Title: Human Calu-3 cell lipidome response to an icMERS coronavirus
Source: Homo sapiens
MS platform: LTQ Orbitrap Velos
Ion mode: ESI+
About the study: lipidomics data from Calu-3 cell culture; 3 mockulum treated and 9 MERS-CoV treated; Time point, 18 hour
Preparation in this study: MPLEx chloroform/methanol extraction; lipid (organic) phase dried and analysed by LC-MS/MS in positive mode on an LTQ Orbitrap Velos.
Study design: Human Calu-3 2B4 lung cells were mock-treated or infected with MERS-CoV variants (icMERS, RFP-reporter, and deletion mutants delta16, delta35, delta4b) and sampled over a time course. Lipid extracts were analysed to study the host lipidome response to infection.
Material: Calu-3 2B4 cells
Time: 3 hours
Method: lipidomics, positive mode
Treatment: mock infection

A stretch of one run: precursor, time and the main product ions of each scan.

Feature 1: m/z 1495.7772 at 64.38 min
(1478.4888 100%)  (1453.2134 54%)  (1437.0782 42%)  (1435.4810 35%)  (1342.2065 27%)  (1303.8628 34%)  (921.5857 28%)  (903.6163 59%)  (899.4330 56%)  (897.4910 45%)  (896.6180 53%)  (895.6666 36%)  (894.5901 30%)  (893.7513 42%)  (892.6511 42%)  (891.9355 69%)  (875.6138 64%)  (873.5526 32%)  (847.5529 50%)  (720.7411 30%)  (689.8433 33%)  (623.5732 37%)

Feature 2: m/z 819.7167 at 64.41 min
(801.7512 12%)  (185.9567 9%)  (184.9503 27%)  (183.9529 100%)

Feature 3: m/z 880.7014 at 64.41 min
(880.7122 28%)  (186.0774 6%)  (185.0767 19%)  (184.0731 100%)  (124.9997 3%)

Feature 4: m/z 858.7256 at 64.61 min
(849.8484 6%)  (841.8594 9%)  (840.8220 41%)  (816.6414 19%)  (815.6534 100%)  (800.7112 7%)  (799.7126 17%)  (798.8148 13%)  (772.5699 4%)  (771.6700 16%)  (770.6025 4%)  (760.7338 4%)  (735.7270 11%)  (717.8007 20%)  (674.6777 4%)  (673.7156 20%)  (659.7139 12%)  (496.4270 8%)  (474.4093 19%)  (465.3282 4%)  (385.3102 6%)  (184.0273 22%)

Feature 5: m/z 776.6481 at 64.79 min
(758.7780 6%)  (652.7239 3%)  (635.6958 4%)  (591.7230 13%)  (577.6180 5%)  (392.3247 8%)  (184.9481 4%)  (184.0115 100%)

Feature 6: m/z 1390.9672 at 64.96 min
(1374.0808 25%)  (1373.2499 100%)  (1372.1031 24%)  (1346.4823 14%)  (1333.2288 18%)  (1331.3123 25%)  (1329.3876 24%)  (1328.2272 36%)  (1306.7885 15%)  (1173.2239 12%)  (1082.1509 13%)  (1057.0099 13%)  (1012.9403 16%)  (848.9541 12%)  (827.5369 21%)  (817.4218 32%)  (751.9917 25%)  (750.6503 23%)  (740.8447 12%)  (727.6145 15%)  (685.7645 15%)  (582.3557 17%)

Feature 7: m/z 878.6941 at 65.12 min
(860.8407 5%)  (819.7011 38%)  (818.7169 43%)  (817.8212 5%)  (796.6627 3%)  (755.6244 4%)  (737.6917 41%)  (695.7770 4%)  (592.5166 4%)  (183.9633 100%)

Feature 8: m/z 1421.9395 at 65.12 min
(601.5181 18%)  (575.5024 31%)  (573.4867 29%)  (547.4708 19%)  (274.9687 100%)  (256.9583 12%)  (237.2208 5%)  (195.0027 3%)  (176.9921 4%)  (135.1166 3%)  (121.1010 4%)  (95.0852 4%)

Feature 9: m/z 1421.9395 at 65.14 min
(875.5409 65%)  (873.5679 5%)  (849.5137 97%)  (847.5171 100%)  (831.5115 5%)  (829.4863 5%)  (823.5927 5%)  (821.5364 56%)  (601.6099 19%)  (575.5652 32%)  (573.5741 32%)  (547.5433 18%)

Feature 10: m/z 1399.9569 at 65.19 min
(1383.1447 14%)  (1382.2365 100%)  (1377.2125 16%)  (1371.1766 13%)  (1361.0281 13%)  (1340.0735 23%)  (1339.3065 13%)  (1192.2722 15%)  (1156.2678 15%)  (1065.2875 14%)  (853.6547 17%)  (851.5723 16%)  (824.5459 37%)  (823.6091 15%)  (822.7769 24%)  (821.5303 21%)  (806.4343 16%)  (787.6760 17%)  (772.6925 16%)  (579.2454 18%)  (576.2394 14%)  (573.4747 19%)

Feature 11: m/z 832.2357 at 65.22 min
(429.0882 7%)  (418.9949 3%)  (415.0364 23%)  (400.9839 12%)  (359.0284 16%)  (355.0695 100%)  (344.9761 6%)  (341.0176 28%)  (326.9654 6%)  (299.0612 28%)  (285.0095 16%)  (281.0510 48%)  (266.9989 12%)  (239.0949 12%)  (225.0427 14%)  (221.0843 46%)  (207.0321 7%)  (184.0731 9%)  (149.0448 27%)  (147.0656 11%)

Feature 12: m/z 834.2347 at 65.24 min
(417.0335 19%)  (415.0360 20%)  (359.0281 17%)  (357.0668 69%)  (356.0699 51%)  (355.0692 100%)  (343.0152 16%)  (341.0171 27%)  (301.0583 15%)  (299.0608 36%)  (285.0092 20%)  (283.0476 23%)  (282.0511 20%)  (281.0506 60%)  (239.0947 18%)  (225.0424 19%)  (223.0800 16%)  (222.0844 18%)  (221.0840 68%)  (164.0081 15%)  (149.0446 45%)  (147.0654 19%)

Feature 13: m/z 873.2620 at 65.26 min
(856.6765 21%)  (855.7224 64%)  (854.7824 74%)  (836.8806 15%)  (830.7774 11%)  (829.7927 31%)  (814.6295 49%)  (813.6242 100%)  (812.6893 20%)  (812.0498 10%)  (810.9662 8%)  (772.5872 16%)  (771.6552 20%)  (688.7224 32%)  (687.6857 57%)  (599.5019 96%)  (589.0872 11%)  (546.2833 8%)  (492.4784 10%)  (186.0472 11%)  (184.9921 12%)  (183.9354 91%)

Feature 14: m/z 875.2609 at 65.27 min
(857.8668 12%)  (856.7728 14%)  (832.7256 8%)  (831.6566 16%)  (816.6651 61%)  (815.6390 100%)  (787.4771 6%)  (752.7344 5%)  (751.6210 6%)  (734.7701 6%)  (733.8132 15%)  (690.8541 12%)  (689.7863 16%)  (601.6320 36%)  (600.9867 3%)  (599.6807 3%)  (590.2256 3%)  (468.2479 4%)

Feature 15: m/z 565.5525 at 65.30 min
(547.5746 12%)  (546.7493 5%)  (379.4535 8%)  (325.3686 5%)  (309.2234 100%)  (297.2568 50%)  (291.2680 46%)  (281.2144 12%)  (257.2534 9%)  (253.1706 40%)  (239.1642 20%)  (211.1608 8%)  (197.0984 21%)  (183.0756 27%)  (169.0541 33%)  (155.1271 20%)  (151.0339 5%)  (141.0336 16%)  (137.0165 8%)  (127.0370 20%)  (123.0529 4%)  (113.0190 13%)

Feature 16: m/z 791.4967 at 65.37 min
(774.5038 9%)  (773.8281 11%)  (772.7272 5%)  (731.6250 5%)  (693.7000 7%)  (667.6359 9%)  (650.6377 15%)  (649.6807 21%)  (648.7333 4%)  (645.6825 7%)  (606.5959 100%)  (605.5824 15%)  (463.3047 4%)  (435.4281 75%)  (434.4062 3%)  (417.4299 38%)  (321.9451 14%)  (184.9608 3%)  (183.9820 17%)

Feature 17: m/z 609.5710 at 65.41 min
(592.6869 6%)  (591.7173 100%)  (590.7877 23%)  (573.6805 6%)  (367.4198 5%)  (339.4217 5%)  (313.3337 13%)  (268.2706 65%)  (267.2931 63%)  (250.2456 13%)  (249.2037 15%)  (239.2854 4%)  (151.0769 7%)  (138.0451 5%)  (137.0690 10%)

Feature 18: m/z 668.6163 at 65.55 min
(650.6429 100%)  (632.6323 12%)  (552.8596 3%)  (384.3818 10%)  (311.2935 14%)  (284.2939 43%)  (283.2624 14%)  (266.2833 33%)  (95.0848 4%)

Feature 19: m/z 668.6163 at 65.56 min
(651.6132 8%)  (650.6768 100%)  (633.6302 8%)  (610.9184 3%)  (369.2897 5%)  (339.3490 5%)  (311.3422 3%)

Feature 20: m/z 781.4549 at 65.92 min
(764.5046 12%)  (763.8715 5%)  (723.6224 6%)  (408.4396 5%)  (407.4788 100%)  (389.4612 47%)  (340.0225 20%)

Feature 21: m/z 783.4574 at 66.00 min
(767.0294 3%)  (766.3761 52%)  (765.2577 6%)  (724.6149 20%)  (723.6115 22%)  (409.4935 96%)  (407.4619 100%)  (391.4721 32%)  (390.4321 27%)  (342.0521 21%)  (341.0920 10%)  (340.0821 21%)  (305.3464 4%)

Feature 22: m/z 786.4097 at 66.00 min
(786.4135 20%)  (395.3509 14%)  (339.2889 9%)  (184.0729 100%)

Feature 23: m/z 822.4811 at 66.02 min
(805.6462 10%)  (804.7332 20%)  (803.8510 5%)  (779.6088 38%)  (764.6783 6%)  (763.6948 95%)  (762.8549 8%)  (724.6552 7%)  (698.6085 7%)  (681.7248 9%)  (659.8252 4%)  (639.6760 5%)  (637.7321 5%)  (577.6494 4%)  (551.6465 5%)  (549.5459 10%)  (521.5300 8%)  (479.4764 5%)  (465.3851 6%)  (423.4908 5%)  (409.4700 6%)  (183.9887 100%)

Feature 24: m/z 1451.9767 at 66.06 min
(879.5454 4%)  (878.5590 13%)  (877.5554 42%)  (876.5721 100%)  (875.5754 81%)  (858.5624 6%)  (857.5709 4%)  (851.5325 27%)  (850.5582 91%)  (849.5956 78%)  (848.6176 15%)  (847.5593 10%)  (832.5566 4%)  (604.6478 5%)  (603.5993 12%)  (602.6177 32%)  (601.6335 29%)  (577.6031 7%)  (576.6066 30%)  (575.6022 28%)  (574.6534 5%)  (573.5954 5%)

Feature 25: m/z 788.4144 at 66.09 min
(788.4161 29%)  (184.0729 100%)

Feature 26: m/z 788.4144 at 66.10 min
(770.7853 8%)  (769.7308 10%)  (647.6432 5%)  (183.9410 100%)

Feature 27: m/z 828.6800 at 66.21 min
(810.9234 6%)  (687.7486 10%)  (629.6805 3%)  (184.0102 100%)

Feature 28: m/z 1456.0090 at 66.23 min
(1438.4309 92%)  (1437.7366 55%)  (1395.4662 38%)  (889.6222 44%)  (881.6898 57%)  (880.7424 51%)  (879.6072 100%)  (878.5170 31%)  (877.6002 38%)  (876.7174 31%)  (875.7656 49%)  (855.5847 48%)  (854.8722 41%)  (853.7290 36%)  (852.6414 54%)  (851.6917 35%)  (849.4678 45%)  (603.7322 56%)  (602.6665 54%)  (601.7979 55%)  (578.7739 35%)  (575.6601 42%)

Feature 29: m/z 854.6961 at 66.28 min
(836.8626 6%)  (811.7446 12%)  (810.7426 8%)  (795.7046 18%)  (794.7300 14%)  (713.8055 9%)  (712.7448 4%)  (655.7338 4%)  (504.4377 4%)  (183.9783 100%)

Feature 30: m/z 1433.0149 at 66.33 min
(1422.0464 44%)  (1416.1429 100%)  (1415.3041 98%)  (1414.2788 38%)  (1397.4606 84%)  (1389.4154 38%)  (1381.6456 36%)  (1374.4276 30%)  (1373.1769 48%)  (1359.3108 50%)  (1347.2266 32%)  (1315.1686 39%)  (1270.9713 29%)  (1092.6432 30%)  (899.5815 34%)  (881.6447 47%)  (871.4894 81%)  (867.4124 76%)  (858.5298 44%)  (857.5663 89%)  (850.6163 60%)  (849.6849 41%)

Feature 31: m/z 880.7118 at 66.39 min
(863.8516 5%)  (862.8784 12%)  (862.0082 6%)  (822.6404 5%)  (821.6876 93%)  (820.7321 59%)  (819.6878 6%)  (793.6554 4%)  (739.7545 100%)  (697.6776 8%)  (624.6720 7%)  (623.6345 7%)  (552.6522 4%)  (551.6282 7%)  (279.0243 3%)  (184.8699 4%)  (183.9704 97%)

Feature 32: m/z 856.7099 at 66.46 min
(838.8408 5%)  (796.6739 3%)  (715.7024 17%)  (592.4958 3%)  (183.9477 100%)

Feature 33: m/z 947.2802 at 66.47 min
(929.8610 100%)  (928.9872 88%)  (911.9368 27%)  (911.0451 14%)  (888.9978 27%)  (887.6910 30%)  (886.8239 24%)  (873.8408 9%)  (870.1966 7%)  (865.8156 51%)  (864.8283 15%)  (860.0139 8%)  (830.0849 7%)  (829.2698 7%)  (691.7158 12%)  (690.8251 8%)  (690.0889 8%)  (665.8270 13%)  (664.6194 29%)  (663.6010 9%)  (641.4434 9%)  (465.4751 11%)

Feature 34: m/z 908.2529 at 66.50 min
(431.0855 22%)  (429.0873 25%)  (361.0254 27%)  (360.0285 22%)  (359.0280 52%)  (357.0668 50%)  (356.0697 43%)  (355.0690 92%)  (343.0152 40%)  (342.0176 40%)  (341.0171 85%)  (299.0609 37%)  (285.0090 24%)  (283.0480 19%)  (281.0506 60%)  (239.0947 23%)  (225.0425 42%)  (222.0847 20%)  (221.0840 88%)  (184.0729 100%)  (149.0446 55%)  (147.0654 25%)

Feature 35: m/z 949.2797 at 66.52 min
(932.7938 23%)  (931.8997 100%)  (930.8905 59%)  (904.9690 17%)  (892.0145 12%)  (891.0542 33%)  (889.6533 30%)  (888.7567 16%)  (886.7467 12%)  (867.4394 59%)  (866.3958 11%)  (864.6641 11%)  (847.4913 12%)  (836.6876 11%)  (835.6536 11%)  (794.6864 11%)  (755.5380 11%)  (741.6182 11%)  (692.4427 15%)  (619.7397 13%)  (608.5632 11%)  (521.4669 11%)

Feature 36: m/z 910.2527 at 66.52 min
(431.0865 34%)  (361.0256 47%)  (359.0322 40%)  (358.0675 35%)  (357.0672 95%)  (356.0698 60%)  (355.0691 77%)  (344.0161 29%)  (343.0151 79%)  (342.0182 40%)  (341.0173 61%)  (301.0582 33%)  (299.0611 32%)  (283.0479 40%)  (281.0507 48%)  (225.0425 46%)  (223.0804 50%)  (222.0845 39%)  (221.0842 100%)  (184.0731 52%)  (149.0446 72%)  (147.0653 31%)

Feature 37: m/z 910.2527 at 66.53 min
(893.1509 11%)  (891.9811 8%)  (505.1702 6%)  (433.1067 38%)  (432.1226 47%)  (431.1171 100%)  (430.1482 49%)  (429.1193 37%)  (359.1448 12%)  (358.0946 16%)  (357.0801 51%)  (356.0903 28%)  (355.0895 32%)  (345.1121 5%)  (344.0573 8%)  (343.0077 22%)  (342.0584 13%)  (341.0204 13%)  (283.0089 9%)  (281.9933 5%)  (281.0317 9%)  (269.0696 5%)

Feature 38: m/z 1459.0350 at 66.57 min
(1441.4415 40%)  (1440.5525 25%)  (1204.9795 13%)  (1090.0477 12%)  (899.6594 41%)  (897.6044 13%)  (885.6512 100%)  (884.6613 23%)  (883.6301 12%)  (876.6693 50%)  (875.5109 41%)  (872.6863 14%)  (871.5214 90%)  (867.5881 67%)  (859.6339 12%)  (858.6986 53%)  (857.5421 83%)  (853.5924 88%)  (848.6670 12%)  (839.6377 12%)  (589.6401 16%)  (575.6071 17%)

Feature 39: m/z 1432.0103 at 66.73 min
(1415.1395 22%)  (1414.2043 100%)  (1413.3130 62%)  (1395.3676 17%)  (1388.4341 38%)  (1387.3438 17%)  (1370.6539 18%)  (1343.3350 24%)  (1283.6289 16%)  (1189.9075 16%)  (929.7961 18%)  (882.8208 18%)  (857.6010 26%)  (856.8479 14%)  (855.8853 15%)  (849.4813 16%)  (739.1163 14%)  (601.7316 26%)  (578.6959 17%)  (577.6231 25%)  (576.8532 14%)  (575.5940 23%)

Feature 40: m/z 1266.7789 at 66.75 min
(1250.3193 100%)  (1249.4041 49%)  (1238.2015 15%)  (1231.3883 10%)  (1224.1333 10%)  (1210.2837 26%)  (1208.3115 29%)  (1207.4745 27%)  (1196.1411 10%)  (1181.7642 17%)  (1173.0511 12%)  (1166.3867 11%)  (1154.3121 15%)  (1109.9164 12%)  (1106.5969 10%)  (1050.8110 10%)  (1034.2870 11%)  (1026.4421 11%)  (667.7186 17%)  (659.6632 17%)  (658.6368 12%)  (657.6341 10%)

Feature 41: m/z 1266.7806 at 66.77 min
(1257.5591 11%)  (1249.2582 100%)  (1248.3989 55%)  (1230.1786 17%)  (1209.0029 20%)  (1207.1887 23%)  (1206.2522 12%)  (1205.5825 20%)  (1204.1799 27%)  (1191.4019 13%)  (1174.1907 13%)  (1165.9426 13%)  (1163.6498 9%)  (1136.6285 11%)  (1107.5786 11%)  (1070.2856 11%)  (683.7111 11%)  (656.5641 11%)  (629.7963 21%)  (628.6265 23%)  (429.0919 11%)  (325.2116 15%)

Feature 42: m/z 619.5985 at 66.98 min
(601.6103 19%)  (600.6108 7%)  (391.3989 26%)  (373.4166 15%)  (369.4120 35%)  (368.4135 100%)  (363.3459 76%)  (345.3451 40%)  (340.3620 6%)  (297.2773 7%)  (296.3181 6%)  (289.3535 5%)  (281.2054 7%)  (269.2726 13%)  (268.2634 54%)  (247.2452 5%)  (233.1615 5%)  (205.1966 5%)  (191.1232 5%)  (177.1685 6%)  (149.1269 6%)  (135.0318 6%)

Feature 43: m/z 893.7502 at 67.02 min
(823.7546 4%)  (809.5314 4%)  (710.6160 5%)  (639.1286 4%)  (577.2015 4%)  (185.0768 10%)  (184.0731 100%)  (146.9811 14%)

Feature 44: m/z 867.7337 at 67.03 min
(808.6527 61%)  (782.5601 3%)  (743.6314 3%)  (723.4919 5%)  (704.6630 3%)  (684.6611 100%)  (683.6552 4%)  (662.6838 5%)  (599.5038 6%)  (207.9980 6%)  (185.0768 6%)  (184.0730 66%)  (164.0080 4%)  (146.9816 37%)

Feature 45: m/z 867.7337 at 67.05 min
(850.8190 5%)  (849.7891 9%)  (824.6905 3%)  (809.7117 3%)  (808.6836 100%)  (807.7485 16%)  (782.6329 12%)  (743.7541 5%)  (726.7158 4%)  (684.7541 4%)

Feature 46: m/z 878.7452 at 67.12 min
(820.6254 6%)  (819.6227 50%)  (695.6293 20%)  (673.6475 27%)  (603.5333 9%)  (579.4608 3%)  (283.2629 5%)  (274.9685 4%)  (265.2524 3%)  (184.0730 100%)  (146.9816 40%)  (111.1165 5%)  (97.1008 7%)

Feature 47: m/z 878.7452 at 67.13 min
(861.5295 11%)  (819.6541 52%)  (603.5729 100%)  (579.5039 67%)

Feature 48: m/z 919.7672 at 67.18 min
(862.1593 3%)  (861.6333 8%)  (832.5851 11%)  (737.6420 31%)  (736.5532 5%)  (715.6546 12%)  (663.4946 9%)  (639.1444 17%)  (637.4808 5%)  (624.2806 3%)  (532.1728 3%)  (455.7229 4%)  (377.3712 3%)  (311.2374 5%)  (292.1550 3%)  (279.2464 3%)  (247.8704 3%)  (185.0770 4%)  (184.0729 100%)  (161.9887 3%)  (146.9815 35%)

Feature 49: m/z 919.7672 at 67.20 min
(902.7964 31%)  (901.9214 100%)  (900.8908 34%)  (884.8276 22%)  (883.9058 24%)  (861.8143 39%)  (860.7660 53%)  (859.6354 67%)  (858.8985 15%)  (837.7489 16%)  (834.6940 13%)  (832.6375 38%)  (736.7668 17%)  (674.5554 13%)  (663.6019 24%)  (649.5940 15%)  (648.6245 14%)  (645.5426 14%)  (640.0742 19%)  (639.0710 81%)  (637.3940 29%)  (550.5238 14%)

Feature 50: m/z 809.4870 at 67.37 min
(792.2352 14%)  (750.6260 4%)  (749.6269 5%)  (435.4787 100%)  (417.4891 52%)  (340.0010 16%)

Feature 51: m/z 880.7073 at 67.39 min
(863.6384 6%)  (862.8417 6%)  (837.6262 13%)  (821.6938 84%)  (820.7047 100%)  (819.6693 8%)  (739.7779 8%)  (697.8149 4%)  (696.8160 4%)  (605.6766 11%)  (604.6139 8%)  (603.5886 3%)  (581.6085 6%)  (580.5765 4%)  (579.5411 5%)  (183.9827 55%)

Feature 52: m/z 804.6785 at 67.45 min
(786.7495 6%)  (663.6019 4%)  (619.6057 3%)  (605.5911 38%)  (183.9543 100%)

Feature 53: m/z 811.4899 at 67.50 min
(794.4205 22%)  (793.6274 19%)  (792.8246 8%)  (767.7878 3%)  (752.6605 12%)  (751.5975 25%)  (437.4644 86%)  (436.4767 93%)  (435.4780 100%)  (434.2632 4%)  (418.4805 36%)  (417.4448 46%)  (342.0472 15%)  (341.0807 9%)  (340.0064 20%)  (184.0751 3%)

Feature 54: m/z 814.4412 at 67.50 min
(814.4443 72%)  (476.3871 6%)  (451.4142 5%)  (423.3820 18%)  (395.3517 6%)  (367.3206 3%)  (339.2886 41%)  (207.9965 4%)  (185.0767 3%)  (184.0729 100%)

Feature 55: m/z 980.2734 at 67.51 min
(430.0872 16%)  (429.0871 18%)  (416.0364 24%)  (415.0345 32%)  (360.0291 24%)  (359.0276 46%)  (356.0699 43%)  (355.0692 76%)  (342.0175 48%)  (341.0172 86%)  (300.0607 26%)  (299.0610 59%)  (285.0091 24%)  (282.0508 38%)  (281.0505 100%)  (239.0948 27%)  (225.0424 47%)  (222.0842 19%)  (221.0840 91%)  (207.0318 23%)  (149.0446 73%)  (147.0654 32%)

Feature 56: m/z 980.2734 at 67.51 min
(475.0028 7%)  (429.0878 25%)  (415.0361 43%)  (400.9837 17%)  (359.0280 58%)  (355.0691 83%)  (344.9753 12%)  (341.0172 93%)  (326.9651 11%)  (299.0611 56%)  (295.1036 5%)  (285.0092 22%)  (281.0506 100%)  (266.9988 14%)  (239.0946 22%)  (225.0425 41%)  (221.0840 87%)  (209.0118 4%)  (207.0319 21%)  (167.0552 5%)  (149.0446 62%)  (147.0654 25%)

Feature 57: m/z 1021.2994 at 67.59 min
(1012.7413 12%)  (1004.0427 100%)  (1003.0049 41%)  (985.7461 10%)  (977.8081 11%)  (962.8769 28%)  (961.7732 49%)  (960.9241 15%)  (936.6808 8%)  (933.9203 11%)  (878.8776 23%)  (867.5966 9%)  (853.7658 8%)  (659.6458 13%)  (658.8372 8%)  (630.5447 8%)  (623.4136 9%)  (613.6152 21%)  (586.7560 8%)  (504.5472 8%)  (461.4510 11%)  (460.5616 11%)

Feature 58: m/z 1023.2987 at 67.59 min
(1006.1247 23%)  (1005.3340 100%)  (980.0269 28%)  (965.1163 25%)  (963.2769 22%)  (962.4109 41%)  (951.8942 12%)  (950.0370 17%)  (946.6241 15%)  (941.7502 19%)  (938.7812 21%)  (936.2737 14%)  (935.4205 28%)  (923.7844 17%)  (902.6199 22%)  (838.6962 19%)  (765.8704 19%)  (665.7718 17%)  (610.0142 17%)  (577.6921 11%)  (387.4007 13%)  (354.4102 13%)

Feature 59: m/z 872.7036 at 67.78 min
(855.8166 7%)  (854.9039 15%)  (853.9290 6%)  (813.7648 10%)  (812.6006 6%)  (801.9161 4%)  (687.7974 18%)  (608.6331 4%)  (601.6025 3%)  (587.6535 3%)  (184.0223 100%)

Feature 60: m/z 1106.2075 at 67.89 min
(555.6150 6%)  (554.6129 48%)  (553.6104 100%)  (552.6078 58%)  (297.3342 4%)  (296.3310 6%)

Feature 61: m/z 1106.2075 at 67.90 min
(554.4304 36%)  (553.6541 100%)  (552.9684 87%)

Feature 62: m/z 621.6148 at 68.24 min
(603.6938 34%)  (602.7202 12%)  (463.5350 11%)  (379.4534 31%)  (365.3736 100%)  (351.4149 16%)  (347.4236 82%)  (309.3715 52%)  (297.3230 61%)  (281.2380 14%)  (257.2362 15%)  (253.2322 28%)  (239.2357 52%)  (225.1638 38%)  (211.2127 28%)  (197.1850 38%)  (183.1152 35%)  (169.1314 36%)  (155.0980 40%)  (141.0844 24%)  (127.1414 16%)  (113.0735 13%)

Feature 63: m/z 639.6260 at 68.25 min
(622.7692 16%)  (621.6370 100%)  (603.6440 4%)  (583.3035 11%)  (582.5556 5%)  (581.6080 11%)  (579.5510 6%)  (509.4557 3%)  (453.4362 3%)  (433.1968 6%)  (429.4703 3%)  (387.2202 3%)  (355.4368 3%)  (339.3313 6%)  (313.2490 9%)  (283.2986 4%)  (219.1071 4%)  (201.0631 40%)  (173.0000 11%)  (153.0719 3%)  (144.9589 4%)
